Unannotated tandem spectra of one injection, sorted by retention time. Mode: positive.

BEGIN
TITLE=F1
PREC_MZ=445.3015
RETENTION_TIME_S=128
ProductMz;Relative intensity
168.0807;100
136.0514;55
185.1088;55
309.2065;18
323.2231;15
153.0797;13
307.1902;12
169.0843;10
186.1128;6
137.0546;5
310.2103;4
324.2264;4
END

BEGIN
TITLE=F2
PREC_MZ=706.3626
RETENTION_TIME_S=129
ProductMz;Relative intensity
706.3627;100
417.2245;5
312.1097;3
524.3060;2
542.2391;1
418.2279;1
608.3251;1
313.1140;1
525.3096;1
344.1308;1
END

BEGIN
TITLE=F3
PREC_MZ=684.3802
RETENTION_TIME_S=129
ProductMz;Relative intensity
164.0855;100
290.1269;80
99.0146;21
291.1302;15
417.2327;13
165.0887;11
262.1303;11
418.2357;3
END

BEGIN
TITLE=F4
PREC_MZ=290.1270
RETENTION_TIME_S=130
ProductMz;Relative intensity
164.0856;100
99.0150;56
165.0887;12
149.0595;6
121.0378;3
END

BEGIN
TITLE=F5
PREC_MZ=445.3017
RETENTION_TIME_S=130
ProductMz;Relative intensity
168.0808;100
136.0514;56
185.1087;54
309.2066;19
323.2225;19
153.0796;14
169.0845;11
307.1909;10
186.1129;6
137.0545;6
321.2072;4
310.2089;4
324.2291;3
END

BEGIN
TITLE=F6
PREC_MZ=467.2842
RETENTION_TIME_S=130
ProductMz;Relative intensity
467.2836;100
345.2059;11
331.1897;9
329.1741;5
343.1891;4
346.2086;2
332.1918;2
330.1767;1
465.2704;1
344.1961;1
END

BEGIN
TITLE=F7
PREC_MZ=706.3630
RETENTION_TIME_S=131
ProductMz;Relative intensity
706.3627;100
417.2246;5
312.1109;4
524.3082;3
542.2372;1
418.2269;1
608.3284;1
313.1141;1
525.3096;1
486.2488;1
232.0782;1
330.1218;1
END

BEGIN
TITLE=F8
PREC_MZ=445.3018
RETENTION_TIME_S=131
ProductMz;Relative intensity
168.0809;100
185.1090;58
136.0512;54
309.2070;21
323.2231;16
153.0796;13
169.0845;10
307.1912;8
321.2073;7
137.0542;6
186.1122;6
310.2105;4
324.2253;3
END

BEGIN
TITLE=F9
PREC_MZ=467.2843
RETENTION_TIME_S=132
ProductMz;Relative intensity
467.2840;100
345.2057;11
331.1900;8
343.1897;7
329.1745;4
346.2122;2
465.2694;2
332.1930;1
344.1938;1
330.1772;1
END

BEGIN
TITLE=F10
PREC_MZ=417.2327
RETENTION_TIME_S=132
ProductMz;Relative intensity
164.0855;100
99.0150;21
165.0886;10
290.1262;8
121.0389;4
END

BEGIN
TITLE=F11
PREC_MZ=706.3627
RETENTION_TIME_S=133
ProductMz;Relative intensity
706.3624;100
417.2242;5
312.1104;5
524.3069;3
542.2388;1
418.2275;1
525.3116;1
608.3266;1
438.2301;1
344.1296;1
313.1130;1
END

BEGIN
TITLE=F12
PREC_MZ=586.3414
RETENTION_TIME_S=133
ProductMz;Relative intensity
156.0793;100
128.0814;91
164.0852;34
558.0123;18
269.1708;15
155.0418;12
432.2809;11
157.0815;10
361.6582;7
241.1752;6
142.0624;6
129.0871;5
433.2817;5
100.0827;5
114.0652;4
475.9988;4
270.1793;4
559.0146;4
319.1925;3
END

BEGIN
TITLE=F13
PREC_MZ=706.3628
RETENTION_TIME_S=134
ProductMz;Relative intensity
706.3623;100
417.2249;5
312.1110;5
524.3063;3
542.2419;1
418.2258;1
525.3134;1
608.3254;1
225.0540;1
215.0688;1
198.0401;1
313.1156;1
232.0790;1
END

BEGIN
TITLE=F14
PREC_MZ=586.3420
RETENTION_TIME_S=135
ProductMz;Relative intensity
128.0817;100
156.0795;91
164.0857;38
558.0175;20
155.0411;18
269.1710;15
142.0627;11
319.1920;10
129.0850;9
432.2797;6
114.0646;5
157.0858;5
362.1562;4
455.9843;3
495.9922;3
168.1531;3
END

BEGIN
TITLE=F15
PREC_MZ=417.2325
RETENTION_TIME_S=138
ProductMz;Relative intensity
164.0854;100
99.0147;24
290.1280;12
165.0890;12
173.0767;5
196.0262;4
121.0396;4
END

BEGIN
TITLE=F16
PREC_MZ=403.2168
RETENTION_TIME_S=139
ProductMz;Relative intensity
401.2814;100
164.0853;95
400.2725;34
99.0145;20
248.1148;13
165.0856;9
115.9337;8
133.9501;7
134.9495;7
121.0396;7
164.9612;6
105.0433;6
343.2186;6
120.0767;5
END

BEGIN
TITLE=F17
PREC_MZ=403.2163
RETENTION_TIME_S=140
ProductMz;Relative intensity
401.2814;100
164.0855;55
400.2749;21
248.1130;21
99.0176;13
133.9510;11
115.9325;8
146.9487;8
121.0362;5
164.9660;5
END

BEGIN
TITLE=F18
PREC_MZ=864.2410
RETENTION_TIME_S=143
ProductMz;Relative intensity
214.0361;100
196.0242;82
126.0654;64
171.9865;57
367.0338;53
591.0779;50
580.1774;49
768.2405;44
186.0929;44
864.2372;43
806.2134;43
804.2185;33
593.0768;32
519.0198;28
732.1602;24
207.0172;22
805.2224;21
555.1011;20
385.0450;19
696.1808;17
770.2338;15
769.2424;14
END

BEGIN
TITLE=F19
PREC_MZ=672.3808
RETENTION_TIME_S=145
ProductMz;Relative intensity
164.0855;100
290.1274;72
99.0148;21
291.1297;12
165.0883;12
417.2343;9
262.1297;8
276.1091;5
418.2383;4
END

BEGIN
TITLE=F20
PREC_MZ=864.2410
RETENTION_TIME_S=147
ProductMz;Relative intensity
214.0362;100
196.0247;79
171.9864;71
126.0662;61
806.2154;60
591.0757;57
367.0346;57
804.2225;54
768.2443;49
864.2400;48
186.0935;45
593.0753;44
200.0195;35
182.0080;33
519.0195;32
580.1750;32
577.0596;31
207.0174;29
770.2403;27
140.0835;27
696.1830;26
732.1615;24
END

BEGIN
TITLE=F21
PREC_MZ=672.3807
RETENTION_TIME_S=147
ProductMz;Relative intensity
290.1270;100
164.0856;98
99.0154;24
291.1305;16
165.0891;13
417.2343;10
262.1301;10
276.1098;8
248.1147;6
END

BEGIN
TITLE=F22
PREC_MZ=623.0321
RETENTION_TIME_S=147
ProductMz;Relative intensity
623.0320;100
540.0041;86
477.9860;32
558.0152;28
393.9641;20
475.9896;19
455.9835;18
413.9709;12
415.9663;11
331.9437;10
541.0063;10
351.9528;6
457.9780;5
289.9313;5
269.9241;4
395.9590;4
353.9477;4
559.0175;3
291.9283;3
END

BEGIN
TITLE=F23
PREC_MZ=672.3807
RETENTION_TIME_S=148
ProductMz;Relative intensity
164.0856;100
290.1266;82
99.0147;25
291.1296;18
165.0896;17
262.1320;11
417.2312;9
276.1111;8
403.2167;5
100.0185;3
END

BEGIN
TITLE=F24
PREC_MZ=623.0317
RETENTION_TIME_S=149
ProductMz;Relative intensity
623.0317;100
540.0038;85
477.9850;32
558.0153;28
475.9904;20
393.9635;18
455.9831;17
415.9667;12
413.9712;11
541.0063;10
331.9439;10
351.9513;8
457.9786;6
289.9318;5
353.9464;4
290.9149;4
269.9236;4
287.9370;4
478.9840;4
395.9600;4
329.9493;4
373.9579;4
END

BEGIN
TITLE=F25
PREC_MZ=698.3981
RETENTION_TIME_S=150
ProductMz;Relative intensity
290.1269;100
417.2327;43
164.0856;40
262.1305;35
291.1306;17
544.3359;13
230.1023;10
418.2359;10
173.0764;7
263.1356;6
224.1484;6
165.0884;5
545.3363;4
99.0138;4
190.0675;3
171.0592;3
END

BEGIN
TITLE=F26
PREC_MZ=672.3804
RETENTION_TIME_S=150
ProductMz;Relative intensity
164.0854;100
290.1274;82
99.0145;23
291.1295;20
262.1304;14
165.0885;13
276.1108;13
248.1159;11
417.2328;9
516.3019;7
418.2343;5
END

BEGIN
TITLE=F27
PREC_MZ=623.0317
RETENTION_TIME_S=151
ProductMz;Relative intensity
623.0317;100
540.0039;87
477.9856;33
558.0148;29
393.9641;19
475.9897;19
455.9829;16
415.9671;13
413.9709;12
541.0072;10
331.9440;10
351.9516;7
289.9324;7
457.9795;5
353.9474;4
559.0201;4
291.9268;4
478.9843;4
373.9567;4
395.9618;4
333.9405;4
290.9152;4
END

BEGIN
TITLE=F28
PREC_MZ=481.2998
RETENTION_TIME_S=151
ProductMz;Relative intensity
481.2998;100
345.2059;17
343.1884;5
346.2101;4
178.1020;4
238.1298;2
479.2830;1
416.2740;1
344.1937;1
448.3008;1
161.0734;1
347.2126;1
146.0944;1
END

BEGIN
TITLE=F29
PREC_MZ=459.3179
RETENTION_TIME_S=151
ProductMz;Relative intensity
168.0809;100
185.1090;69
136.0510;54
323.2228;53
153.0798;15
324.2263;13
169.0838;12
321.2079;10
186.1117;7
137.0544;5
END

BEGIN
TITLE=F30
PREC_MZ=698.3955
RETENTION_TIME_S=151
ProductMz;Relative intensity
290.1273;100
164.0858;60
417.2332;43
262.1302;37
291.1302;19
544.3366;11
230.1016;11
418.2360;10
173.0757;8
165.0890;7
99.0146;6
224.1475;6
263.1354;5
545.3414;3
156.0802;3
END

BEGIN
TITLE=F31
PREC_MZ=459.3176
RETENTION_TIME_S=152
ProductMz;Relative intensity
168.0808;100
185.1089;63
136.0511;50
323.2227;44
153.0796;12
169.0841;11
321.2069;11
324.2256;10
186.1123;7
137.0548;5
END

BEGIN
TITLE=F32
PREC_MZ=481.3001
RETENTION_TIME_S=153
ProductMz;Relative intensity
481.2999;100
345.2061;18
343.1898;6
346.2094;3
178.1021;2
344.1932;1
479.2839;1
238.1291;1
161.0741;1
347.2113;1
448.3004;1
END

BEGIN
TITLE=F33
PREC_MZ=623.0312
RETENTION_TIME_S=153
ProductMz;Relative intensity
623.0318;100
540.0037;78
477.9858;29
558.0152;24
393.9638;18
475.9900;16
455.9829;14
415.9666;11
413.9710;10
541.0060;9
331.9449;9
351.9511;6
289.9325;5
457.9783;4
353.9464;4
END

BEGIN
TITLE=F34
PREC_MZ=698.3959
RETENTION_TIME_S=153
ProductMz;Relative intensity
290.1269;100
164.0857;80
417.2321;31
262.1306;23
291.1303;19
99.0148;13
165.0888;9
418.2353;8
544.3354;6
230.1028;5
224.1478;4
263.1332;4
173.0758;3
END

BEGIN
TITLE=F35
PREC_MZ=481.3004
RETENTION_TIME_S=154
ProductMz;Relative intensity
481.3000;100
345.2061;16
343.1905;7
346.2082;3
344.1941;1
479.2855;1
178.1028;1
END

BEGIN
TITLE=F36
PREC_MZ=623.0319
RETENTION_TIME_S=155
ProductMz;Relative intensity
623.0314;100
540.0036;74
477.9851;28
558.0153;24
393.9644;16
475.9899;16
455.9828;13
415.9662;10
413.9712;10
541.0071;8
331.9448;8
351.9521;6
457.9791;5
289.9315;4
END

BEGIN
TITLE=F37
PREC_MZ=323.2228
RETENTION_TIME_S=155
ProductMz;Relative intensity
168.0807;100
136.0512;76
185.1092;19
169.0839;8
137.0552;8
108.0528;7
153.0797;7
END

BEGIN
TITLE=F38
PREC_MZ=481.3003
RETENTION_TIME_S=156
ProductMz;Relative intensity
481.3001;100
345.2060;13
343.1902;10
346.2090;3
479.2849;2
344.1931;2
478.7922;1
478.2899;1
END

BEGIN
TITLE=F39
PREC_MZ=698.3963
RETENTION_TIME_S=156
ProductMz;Relative intensity
290.1269;100
164.0856;97
417.2325;22
99.0147;18
291.1304;17
262.1304;12
165.0891;11
418.2361;6
224.1485;4
END

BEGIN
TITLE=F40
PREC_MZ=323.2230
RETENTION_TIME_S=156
ProductMz;Relative intensity
168.0809;100
136.0511;78
185.1090;18
169.0841;9
153.0797;8
137.0548;7
108.0527;7
END

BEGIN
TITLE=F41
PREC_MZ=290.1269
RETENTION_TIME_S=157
ProductMz;Relative intensity
164.0854;100
99.0146;55
165.0888;10
149.0605;7
END

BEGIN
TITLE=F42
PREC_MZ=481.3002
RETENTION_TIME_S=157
ProductMz;Relative intensity
481.3001;100
345.2064;11
343.1905;11
479.2845;3
346.2084;3
344.1932;3
END

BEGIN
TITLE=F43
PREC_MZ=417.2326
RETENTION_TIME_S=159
ProductMz;Relative intensity
164.0855;100
99.0147;22
165.0889;12
290.1268;11
END

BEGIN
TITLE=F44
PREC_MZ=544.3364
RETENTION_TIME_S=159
ProductMz;Relative intensity
164.0855;100
290.1268;53
99.0146;23
224.1482;14
165.0889;12
291.1302;9
262.1300;8
156.0793;6
417.2321;5
128.0816;4
END

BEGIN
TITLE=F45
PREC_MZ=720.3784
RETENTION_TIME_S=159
ProductMz;Relative intensity
720.3784;100
431.2403;5
312.1101;4
368.6667;3
717.3688;1
369.1689;1
432.2435;1
717.8715;1
718.3716;1
622.3391;1
313.1145;1
556.2540;1
282.0762;1
END

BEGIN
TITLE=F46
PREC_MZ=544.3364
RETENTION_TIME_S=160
ProductMz;Relative intensity
164.0855;100
290.1267;51
99.0147;24
224.1484;15
165.0888;11
291.1299;9
262.1304;8
156.0797;7
417.2325;5
128.0815;5
END

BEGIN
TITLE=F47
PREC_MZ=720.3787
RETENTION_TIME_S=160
ProductMz;Relative intensity
720.3784;100
431.2407;5
312.1105;4
368.6667;3
717.3693;2
717.8710;2
369.1685;1
432.2428;1
718.3721;1
622.3422;1
313.1135;1
556.2565;1
369.6678;1
END

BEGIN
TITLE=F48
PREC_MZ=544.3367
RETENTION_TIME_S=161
ProductMz;Relative intensity
164.0856;100
290.1268;51
99.0147;23
224.1485;16
165.0890;11
291.1306;9
262.1304;8
156.0796;6
417.2324;5
128.0815;4
END

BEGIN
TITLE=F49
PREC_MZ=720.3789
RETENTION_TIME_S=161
ProductMz;Relative intensity
720.3787;100
312.1103;4
431.2405;4
368.6667;3
717.3694;2
717.8696;2
369.1680;1
432.2433;1
718.3714;1
622.3403;1
313.1142;1
556.2573;1
END

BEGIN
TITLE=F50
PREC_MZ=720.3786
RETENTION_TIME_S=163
ProductMz;Relative intensity
720.3785;100
431.2406;5
312.1104;4
368.6664;3
717.3704;2
717.8708;1
432.2426;1
369.1691;1
718.3715;1
313.1128;1
622.3392;1
556.2541;1
400.1978;1
END

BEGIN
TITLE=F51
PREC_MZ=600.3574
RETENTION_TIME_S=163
ProductMz;Relative intensity
156.0797;100
128.0815;92
283.1892;21
164.0857;19
446.2968;18
157.0827;9
129.0846;8
368.6663;6
447.2994;5
319.1912;4
369.1672;4
100.0829;3
284.1919;3
182.1705;3
END

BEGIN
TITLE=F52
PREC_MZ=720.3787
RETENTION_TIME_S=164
ProductMz;Relative intensity
720.3787;100
431.2401;5
312.1102;4
368.6668;2
717.3691;1
369.1689;1
432.2439;1
717.8711;1
622.3418;1
718.3713;1
313.1143;1
556.2561;1
END

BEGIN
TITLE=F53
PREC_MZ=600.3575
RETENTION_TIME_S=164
ProductMz;Relative intensity
156.0797;100
128.0816;92
283.1891;21
164.0855;20
446.2964;17
157.0835;10
129.0855;8
368.6663;5
447.2997;4
100.0831;4
182.1706;4
319.1910;4
255.1921;3
284.1927;3
END

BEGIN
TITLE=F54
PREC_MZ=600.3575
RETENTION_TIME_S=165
ProductMz;Relative intensity
128.0815;100
156.0797;99
283.1894;22
164.0857;21
446.2960;16
157.0825;9
129.0846;8
368.6649;4
447.2993;4
100.0832;4
182.1707;4
284.1924;3
319.1909;3
END

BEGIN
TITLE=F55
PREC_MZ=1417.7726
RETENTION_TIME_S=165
ProductMz;Relative intensity
720.3783;100
721.3815;42
722.3813;14
723.3824;3
END

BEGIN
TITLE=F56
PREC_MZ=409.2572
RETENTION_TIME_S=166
ProductMz;Relative intensity
128.0815;100
156.0794;31
100.0826;10
129.0841;8
155.0407;4
END

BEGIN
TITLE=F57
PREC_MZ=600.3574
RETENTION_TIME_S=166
ProductMz;Relative intensity
128.0813;100
156.0796;95
283.1886;19
164.0853;19
446.2952;14
368.6662;8
157.0824;7
129.0848;6
447.2993;5
182.1705;4
284.1929;3
224.1481;3
255.1933;3
END

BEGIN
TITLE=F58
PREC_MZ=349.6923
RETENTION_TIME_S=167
ProductMz;Relative intensity
128.0815;100
99.0147;55
164.0855;46
156.0796;45
129.0847;8
283.1892;5
100.0829;5
165.0889;5
157.0829;4
100.0180;3
END

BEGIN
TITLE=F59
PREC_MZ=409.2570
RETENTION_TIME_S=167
ProductMz;Relative intensity
128.0817;100
156.0791;35
100.0827;12
129.0836;7
END

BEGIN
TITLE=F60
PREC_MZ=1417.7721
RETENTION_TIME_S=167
ProductMz;Relative intensity
720.3786;100
721.3812;42
722.3803;13
END

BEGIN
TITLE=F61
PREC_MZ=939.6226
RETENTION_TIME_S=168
ProductMz;Relative intensity
481.3000;100
482.3033;30
479.2845;11
483.3058;5
480.2881;3
END

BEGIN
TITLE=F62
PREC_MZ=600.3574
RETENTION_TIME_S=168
ProductMz;Relative intensity
128.0815;100
156.0798;98
164.0851;20
283.1899;16
565.2419;16
446.2973;13
566.2441;10
368.6672;9
129.0842;8
157.0831;6
253.1201;5
182.1710;5
224.1490;5
284.1940;3
END

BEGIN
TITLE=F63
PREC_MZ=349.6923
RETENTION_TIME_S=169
ProductMz;Relative intensity
128.0815;100
99.0149;56
164.0855;48
156.0798;47
100.0828;7
129.0848;7
283.1902;6
165.0885;5
157.0819;5
END

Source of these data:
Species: Moorena bouillonii
Acquired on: impact HD
Material: cyanobacterial biomass
Extract: dichloromethane-methanol (2:1)
Latitude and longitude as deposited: 15.16 N, 145.76 E
Setting: Saipan
Shrimp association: shrimp
Dataset: Moorena bouillonii extracts
Repository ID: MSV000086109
